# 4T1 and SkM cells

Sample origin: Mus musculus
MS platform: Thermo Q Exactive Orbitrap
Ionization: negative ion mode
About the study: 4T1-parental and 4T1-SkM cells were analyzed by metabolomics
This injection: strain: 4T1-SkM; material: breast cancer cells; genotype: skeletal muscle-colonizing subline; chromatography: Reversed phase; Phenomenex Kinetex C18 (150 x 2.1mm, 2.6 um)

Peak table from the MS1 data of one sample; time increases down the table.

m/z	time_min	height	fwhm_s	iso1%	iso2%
189.095	1.95	5.8e3	4	-	-
870.622	1.95	5.5e3	3	-	-
295.086	1.96	1.0e5	9	-	-
299.198	1.96	7.8e4	1	-	-
321.211	1.96	5.4e4	1	-	-
443.196	1.96	4.6e4	12	-	-
844.608	1.96	4.3e4	7	-	-
391.289	1.96	4.2e4	29	-	-
329.288	1.96	3.7e4	8	23	-
403.252	1.96	3.6e4	10	23	-
421.263	1.96	3.4e4	12	-	-
268.192	1.96	2.6e4	5	21	-
489.147	1.96	2.4e4	12	35	-
392.301	1.96	2.2e4	5	-	-
455.269	1.96	2.1e4	36	30	-
343.107	1.96	2.1e4	9	-	-
311.118	1.96	1.8e4	7	-	-
489.213	1.96	1.5e4	2	-	-
524.300	1.96	1.5e4	3	-	-
285.207	1.96	1.5e4	4	-	-
241.217	1.96	1.4e4	6	-	-
165.055	1.96	1.2e4	4	-	-
355.089	1.96	1.0e4	7	-	-
807.586	1.96	9.6e3	8	-	-
253.217	1.96	9.5e3	11	-	-
381.196	1.96	9.0e3	11	-	-
343.268	1.96	8.3e3	23	-	-
433.263	1.96	6.4e3	9	-	-
521.259	1.96	6.4e3	7	-	-
120.037	1.96	5.9e3	5	-	-
149.993	1.96	4.7e3	9	-	-
155.906	1.96	4.6e3	4	-	-
411.170	1.97	8.5e4	22	25	10
157.900	1.97	7.6e4	7	-	-
343.213	1.97	6.5e4	2	-	-
235.170	1.97	3.0e4	2	-	-
435.279	1.97	1.3e4	12	-	-
285.171	1.97	1.1e4	3	-	-
257.212	1.97	7.1e3	9	-	-
270.208	1.97	5.2e4	1	-	-
267.109	1.97	3.4e4	10	-	-
446.171	1.97	1.7e4	16	-	-
390.278	1.97	1.7e4	16	-	-
281.125	1.97	1.6e4	13	-	-
158.900	1.97	1.0e4	7	-	-
795.551	1.97	9.1e3	9	63	-
94.924	1.97	8.7e3	5	-	-
876.506	1.97	6.5e3	6	-	-
256.846	1.97	6.0e3	6	-	-
293.050	1.98	1.0e5	1	-	-
378.285	1.98	5.9e4	5	29	-
125.899	1.98	1.4e4	3	-	-
297.244	1.98	1.3e4	2	-	-
269.176	1.98	1.3e4	4	-	-
444.198	1.98	1.2e4	12	-	-
427.201	1.98	9.5e3	9	-	-
178.880	1.98	9.4e3	8	-	-
393.305	1.98	6.6e3	4	-	-
467.252	1.98	6.5e3	8	-	-
197.191	1.98	4.6e3	4	-	-
531.248	1.99	9.1e3	10	-	-
216.853	2.00	2.7e4	15	-	-
215.051	2.00	2.1e4	2	-	-
359.119	2.00	9.0e3	8	-	-
217.854	2.00	6.6e3	10	-	-
119.946	2.00	4.8e3	6	-	-
333.079	2.00	3.5e3	3	-	-
176.883	2.00	3.2e3	4	-	-
282.208	2.01	7.6e4	5	16	-
166.050	2.01	2.0e4	3	-	-
191.107	2.01	1.5e4	2	-	-
155.107	2.01	1.5e4	15	-	-
436.282	2.01	3.7e3	7	-	-
408.286	2.01	3.0e3	4	-	-
465.304	2.02	6.7e4	2	-	-
237.149	2.02	3.4e4	2	-	-
299.186	2.02	1.3e4	3	-	-
193.086	2.02	9.7e3	3	-	-
473.181	2.02	4.7e3	3	-	-
286.203	2.03	3.0e4	2	-	-
383.175	2.03	3.0e4	13	-	-
405.045	2.03	2.8e4	2	-	-
167.107	2.03	2.0e4	2	-	-
271.192	2.03	2.0e4	3	-	-
272.187	2.03	1.4e4	2	-	-
315.254	2.03	3.9e3	3	-	-
431.172	2.03	4.9e4	2	-	-
223.028	2.03	3.5e4	3	-	-
445.187	2.03	3.4e4	2	-	-
357.229	2.03	5.5e3	4	-	-
229.144	2.04	1.9e4	1	-	-
503.163	2.04	9.6e3	15	-	-
177.091	2.04	3.3e3	3	-	-
870.623	2.04	3.1e3	6	-	-
239.129	2.05	1.0e5	1	-	-
419.152	2.05	5.2e4	16	-	-
283.192	2.05	3.2e4	2	17	-
309.041	2.05	3.0e4	2	-	-
421.148	2.05	2.5e4	9	29	-
475.198	2.05	2.2e4	4	-	-
160.956	2.05	1.6e4	1	-	-
489.213	2.05	1.2e4	4	-	-
395.239	2.05	6.7e3	9	-	-
311.223	2.05	6.3e3	13	-	-
248.582	2.05	4.0e3	4	-	-
223.134	2.06	1.1e4	2	-	-
180.066	2.06	7.7e3	2	-	-
399.239	2.06	5.3e3	3	-	-
501.111	2.06	3.2e3	11	-	-
243.196	2.07	1.7e4	2	-	-
227.165	2.08	8.9e4	2	15	-
207.139	2.08	1.1e4	2	-	-
296.223	2.08	4.4e3	5	-	-
371.244	2.08	7.2e3	3	-	-
397.237	2.08	2.4e3	4	-	-
451.170	2.09	3.0e4	2	-	-
368.163	2.09	2.5e3	5	-	-
822.566	2.09	1.5e3	5	-	-
487.419	2.10	4.7e4	2	-	-
211.133	2.10	3.8e4	2	10	-
255.197	2.10	1.5e4	2	-	-
463.329	2.10	1.2e4	2	-	-
169.122	2.10	9.1e3	4	-	-
335.223	2.10	4.9e3	2	-	-
479.118	2.10	3.9e3	10	-	-
253.181	2.10	3.3e3	4	-	-
194.082	2.11	3.4e4	3	-	-
420.153	2.11	1.1e4	20	-	-
421.300	2.11	9.1e3	23	-	-
401.272	2.11	3.5e3	16	-	-
125.034	2.11	2.0e3	4	-	-
755.427	2.11	1.9e3	4	-	-
465.271	2.11	1.9e3	5	-	-
397.283	2.12	6.0e4	2	-	-
427.182	2.12	6.4e3	5	-	-
611.404	2.12	5.3e3	10	-	-
327.218	2.12	5.1e3	2	-	-
382.263	2.12	4.0e3	3	-	-
171.019	2.12	3.0e3	5	-	-
527.201	2.12	2.8e3	5	-	-
330.292	2.12	2.7e3	4	-	-
142.974	2.12	2.6e3	3	-	-
107.035	2.13	3.0e4	3	-	-
145.051	2.13	2.6e4	3	-	-
92.024	2.13	2.4e4	3	-	-
521.171	2.13	2.0e4	2	-	-
131.035	2.13	1.6e4	3	-	-
157.051	2.13	1.4e4	3	-	-
90.008	2.13	1.4e4	4	-	-
91.029	2.13	1.3e4	3	-	-
122.035	2.13	1.1e4	4	-	-
93.008	2.13	8.2e3	3	-	-
116.024	2.13	8.1e3	4	-	-
178.880	2.13	2.0e3	3	-	-
225.149	2.14	2.6e4	3	-	-
135.044	2.14	2.0e3	3	-	-
257.176	2.14	8.5e4	3	-	-
313.079	2.14	4.6e4	2	-	-
315.254	2.14	8.6e3	4	-	-
299.223	2.14	5.6e3	2	-	-
546.266	2.14	2.5e3	5	-	-
346.260	2.16	3.7e4	2	-	-
332.244	2.16	3.7e4	2	17	-
183.138	2.16	5.3e3	6	-	-
226.801	2.16	2.7e3	4	-	-
501.435	2.17	4.5e4	2	45	-
239.165	2.17	4.5e3	2	-	-
447.237	2.17	2.9e3	6	-	-
406.307	2.18	6.7e3	19	-	-
205.073	2.18	3.7e3	12	-	-
295.228	2.19	3.2e4	3	-	-
313.239	2.19	1.3e4	4	-	-
230.986	2.19	3.4e3	6	-	-
145.051	2.20	5.9e4	7	7	-
122.035	2.20	4.1e4	3	-	-
319.228	2.20	4.0e4	2	-	-
147.030	2.20	3.6e4	3	-	-
120.019	2.20	3.2e4	3	-	-
306.201	2.20	2.5e4	29	16	-
118.040	2.20	2.4e4	7	-	-
124.014	2.20	2.3e4	4	-	-
121.051	2.20	2.2e4	7	-	-
271.228	2.20	2.2e4	3	21	-
108.019	2.20	2.0e4	3	-	-
93.008	2.20	1.9e4	3	-	-
159.030	2.20	1.7e4	5	-	-
186.078	2.20	1.7e4	8	-	-
124.050	2.20	1.7e4	10	-	-
132.019	2.20	1.7e4	4	-	-
145.015	2.20	1.6e4	5	-	-
143.035	2.20	1.5e4	3	-	-
104.024	2.20	1.5e4	3	-	-
136.050	2.20	1.5e4	7	-	-
158.046	2.20	1.5e4	8	-	-
118.003	2.20	1.4e4	5	-	-
133.014	2.20	1.3e4	5	-	-
161.046	2.20	1.3e4	7	-	-
146.035	2.20	1.2e4	4	-	-
107.024	2.20	1.2e4	6	-	-
144.019	2.20	1.2e4	4	-	-
173.046	2.20	1.1e4	4	-	-
149.046	2.20	1.1e4	6	-	-
158.035	2.20	9.9e3	4	-	-
198.078	2.20	9.6e3	4	-	-
168.031	2.20	9.2e3	5	-	-
123.030	2.20	9.2e3	3	-	-
66.008	2.20	9.2e3	2	-	-
103.016	2.20	8.6e3	4	-	-
169.051	2.20	8.4e3	8	-	-
69.008	2.20	8.3e3	4	-	-
135.030	2.20	8.3e3	6	-	-
171.030	2.20	8.1e3	5	-	-
94.003	2.20	7.8e3	8	-	-
146.071	2.20	7.6e3	10	-	-
196.062	2.20	7.0e3	6	-	-
123.019	2.20	6.7e3	5	-	-
128.012	2.20	6.7e3	5	-	-
142.040	2.20	6.6e3	7	-	-
167.035	2.20	6.6e3	3	-	-
198.041	2.20	6.3e3	5	-	-
136.014	2.20	6.2e3	6	-	-
172.026	2.20	6.1e3	6	-	-
188.057	2.20	6.0e3	6	-	-
150.030	2.20	5.9e3	7	-	-
80.000	2.20	5.9e3	5	-	-
65.997	2.20	5.6e3	5	-	-
138.030	2.20	5.6e3	7	-	-
186.041	2.20	5.5e3	7	-	-
121.039	2.20	5.3e3	11	-	-
177.077	2.20	5.3e3	9	-	-
174.078	2.20	5.2e3	11	-	-
195.042	2.20	5.2e3	3	-	-
160.062	2.20	5.1e3	11	-	-
189.077	2.20	4.8e3	11	-	-
178.061	2.20	4.4e3	11	-	-
129.032	2.20	4.4e3	4	-	-
200.057	2.20	4.2e3	9	-	-
164.046	2.20	4.1e3	13	-	-
498.263	2.20	3.4e3	5	-	-
119.060	2.20	3.4e3	5	-	-
216.089	2.20	3.2e3	6	-	-
125.034	2.20	2.9e3	8	-	-
158.071	2.20	2.8e3	5	-	-
165.019	2.20	2.8e3	3	-	-
214.073	2.20	2.6e3	6	-	-
131.035	2.21	8.1e4	4	7	6
130.040	2.21	4.5e4	7	11	13
133.051	2.21	3.9e4	7	-	-
132.055	2.21	3.7e4	4	8	-
157.051	2.21	3.0e4	7	-	-
269.212	2.21	2.9e4	3	-	-
221.154	2.21	2.8e4	2	-	-
141.019	2.21	2.4e4	3	-	-
134.035	2.21	2.4e4	4	-	-
147.066	2.21	2.1e4	4	-	-
159.067	2.21	1.9e4	8	-	-
155.035	2.21	1.8e4	4	-	-
170.046	2.21	1.5e4	7	-	-
172.062	2.21	1.3e4	8	-	-
144.056	2.21	1.1e4	7	-	-
184.062	2.21	1.1e4	9	-	-
182.046	2.21	1.0e4	6	-	-
225.089	2.21	9.3e3	6	-	-
123.055	2.21	8.7e3	13	-	-
119.024	2.21	8.7e3	6	-	-
368.218	2.21	7.2e3	12	-	-
175.062	2.21	5.9e3	6	-	-
211.073	2.21	5.8e3	6	-	-
210.078	2.21	4.9e3	6	-	-
202.073	2.21	4.9e3	6	-	-
396.348	2.21	4.7e3	2	-	-
391.270	2.21	2.5e3	9	-	-
341.174	2.21	8.0e4	19	-	-
90.008	2.21	4.8e4	3	-	-
120.055	2.21	3.6e4	4	-	-
116.024	2.21	2.2e4	6	-	-
470.261	2.21	2.2e4	27	28	-
117.019	2.21	2.0e4	3	-	-
171.067	2.21	2.0e4	4	-	-
156.031	2.21	1.5e4	5	-	-
213.089	2.21	1.1e4	4	-	-
102.008	2.21	8.5e3	4	-	-
174.041	2.21	8.3e3	7	-	-
173.082	2.21	7.5e3	14	-	-
142.015	2.21	7.1e3	5	-	-
200.094	2.21	6.2e3	11	-	-
134.071	2.21	6.0e3	6	-	-
156.056	2.21	5.9e3	7	-	-
146.046	2.21	5.7e3	6	-	-
185.082	2.21	5.1e3	12	-	-
252.100	2.21	5.1e3	7	-	-
135.066	2.21	5.0e3	7	-	-
162.066	2.21	4.7e3	9	-	-
212.094	2.21	4.5e3	7	-	-
237.089	2.21	4.3e3	8	-	-
160.051	2.21	4.3e3	6	-	-
197.057	2.21	4.3e3	6	-	-
227.105	2.21	3.8e3	8	-	-
190.073	2.21	3.1e3	4	-	-
105.018	2.21	2.1e3	4	-	-
425.185	2.22	5.2e4	26	26	-
343.171	2.22	3.0e4	18	16	-
405.304	2.22	2.6e4	29	-	-
525.201	2.22	1.6e4	19	-	-
411.234	2.22	4.4e3	15	-	-
368.193	2.22	3.8e3	19	-	-
383.258	2.22	3.1e3	20	-	-
327.273	2.22	2.9e3	15	-	-
442.264	2.22	2.1e3	4	-	-
403.289	2.23	5.0e4	29	27	-
130.027	2.23	6.4e3	7	-	-
439.183	2.23	5.6e3	16	-	-
183.067	2.23	4.5e3	10	-	-
187.062	2.23	4.1e3	9	-	-
285.111	2.23	3.9e3	3	-	-
248.582	2.23	2.9e3	5	-	-
197.154	2.24	5.2e3	5	-	-
429.213	2.24	4.8e3	7	-	-
677.448	2.24	4.0e3	16	-	-
130.991	2.24	2.7e3	6	-	-
375.094	2.24	2.0e3	3	-	-
185.154	2.25	7.2e4	4	11	-
342.176	2.25	1.4e4	16	-	-
515.451	2.25	1.3e4	2	-	-
297.244	2.25	1.2e4	3	-	-
141.020	2.25	8.9e3	6	-	-
526.203	2.25	6.2e3	7	-	-
393.297	2.25	4.5e3	10	-	-
563.249	2.25	3.2e3	6	-	-
134.059	2.25	2.7e3	4	-	-
140.045	2.25	2.6e3	8	-	-
422.303	2.25	2.6e3	13	-	-
107.035	2.26	7.0e4	6	-	-
92.024	2.26	5.4e4	2	-	-
109.039	2.26	2.9e4	6	-	-
91.029	2.26	2.3e4	2	-	-
163.062	2.26	1.3e4	7	-	-
110.035	2.26	1.2e4	6	-	-
95.024	2.26	1.1e4	11	-	-
82.028	2.26	1.0e4	6	-	-
148.051	2.26	9.8e3	5	-	-
65.013	2.26	9.6e3	3	-	-
68.013	2.26	9.3e3	5	-	-
82.040	2.26	8.5e3	6	-	-
89.013	2.26	7.9e3	5	-	-
80.024	2.26	7.6e3	11	-	-
138.066	2.26	7.5e3	7	-	-
96.055	2.26	7.1e3	10	-	-
105.044	2.26	6.6e3	7	-	-
397.254	2.26	5.8e3	16	-	-
108.055	2.26	4.7e3	11	-	-
134.054	2.26	2.7e3	8	-	-
191.057	2.26	2.5e3	5	-	-
119.946	2.26	2.5e3	3	-	-
84.008	2.26	2.4e3	8	-	-
150.066	2.27	7.4e3	10	-	-
283.228	2.27	5.3e3	6	-	-
188.093	2.27	3.8e3	9	-	-
125.899	2.27	8.2e3	13	-	-
417.304	2.27	2.2e3	4	-	-
311.202	2.28	2.8e4	1	-	-
367.214	2.29	2.7e4	22	-	-
379.244	2.29	8.7e3	16	-	-
779.517	2.29	6.6e3	9	-	-
362.281	2.29	5.4e3	13	-	-
348.265	2.29	4.8e3	10	-	-
211.170	2.29	3.9e3	7	-	-
109.998	2.29	2.0e3	6	-	-
201.088	2.29	2.0e3	3	-	-
250.145	2.30	8.2e4	2	-	-
99.924	2.30	9.1e3	5	-	-
227.793	2.30	3.6e3	8	-	-
381.241	2.30	3.4e3	19	-	-
545.210	2.30	3.0e3	3	-	-
182.921	2.30	2.9e3	10	-	-
196.010	2.30	2.8e3	10	-	-
447.236	2.30	2.2e3	3	-	-
108.019	2.31	1.5e4	2	-	-
116.024	2.31	1.3e4	2	-	-
117.019	2.31	9.6e3	3	-	-
435.278	2.31	4.0e3	4	-	-
405.286	2.31	3.4e3	9	-	-
94.040	2.31	3.0e3	7	-	-
459.327	2.31	2.7e3	11	-	-
181.051	2.31	2.2e3	4	-	-
248.080	2.32	4.3e4	2	22	-
797.113	2.32	2.2e4	2	-	-
241.072	2.32	1.4e4	2	-	-
329.046	2.32	9.5e3	3	-	-
246.122	2.32	8.8e3	2	-	-
315.255	2.32	5.9e3	2	-	-
332.175	2.32	5.7e3	5	-	-
180.923	2.32	3.7e3	14	-	-
528.255	2.32	3.7e3	28	-	-
702.541	2.32	3.2e3	13	-	-
671.350	2.32	2.9e3	9	-	-
158.911	2.32	2.8e3	7	-	-
442.264	2.32	2.8e3	4	-	-
279.233	2.32	2.7e3	6	-	-
72.008	2.32	2.0e3	5	-	-
